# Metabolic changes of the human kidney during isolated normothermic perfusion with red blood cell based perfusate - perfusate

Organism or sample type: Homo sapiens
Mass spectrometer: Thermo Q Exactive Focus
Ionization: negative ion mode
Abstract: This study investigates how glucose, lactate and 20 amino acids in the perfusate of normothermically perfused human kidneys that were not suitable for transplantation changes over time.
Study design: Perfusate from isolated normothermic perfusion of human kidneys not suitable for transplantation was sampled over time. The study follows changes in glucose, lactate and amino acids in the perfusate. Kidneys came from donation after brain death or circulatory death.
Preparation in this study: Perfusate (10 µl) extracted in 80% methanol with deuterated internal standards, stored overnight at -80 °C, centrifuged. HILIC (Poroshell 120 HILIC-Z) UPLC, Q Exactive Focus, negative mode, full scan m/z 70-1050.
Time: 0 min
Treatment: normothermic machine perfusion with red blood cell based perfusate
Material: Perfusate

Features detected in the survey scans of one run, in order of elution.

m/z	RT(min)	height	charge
132.868	12.85	9.7e4	-
174.908	12.85	6.0e4	-
281.248	12.85	5.4e4	-
254.897	12.85	5.4e4	-
166.957	12.85	4.4e4	-
76.979	12.85	4.2e4	-
116.035	12.85	3.9e4	-
131.035	12.85	3.2e4	-
82.003	12.86	6.9e4	-
354.891	12.86	3.3e4	-
234.894	12.86	3.3e4	-
311.168	12.86	3.1e4	-
175.018	12.86	2.7e5	-
486.021	12.86	4.9e4	-
204.913	12.86	4.6e4	-
293.926	12.86	3.7e4	-
206.949	12.87	2.9e4	-
229.119	12.87	8.1e4	-
125.900	12.87	4.9e4	-
231.023	12.87	3.1e4	-
294.923	12.87	3.0e4	-
370.060	12.88	1.6e5	-
196.865	12.88	6.4e4	-
136.991	12.88	3.4e4	-
88.040	12.88	3.4e4	-
114.980	12.88	3.3e4	-
115.003	12.89	5.8e4	-
178.963	12.89	3.8e4	-
160.061	12.89	2.9e4	-
132.030	12.89	4.8e4	-
185.154	12.89	3.9e4	-
145.051	12.89	3.7e4	-
116.962	12.89	3.0e4	-
166.022	12.90	1.9e5	-
162.041	12.90	7.4e4	-
188.059	12.90	3.6e4	-
243.134	12.90	3.2e4	-
145.077	12.90	3.0e4	-
176.064	12.91	8.9e4	-
329.030	12.91	5.7e4	-
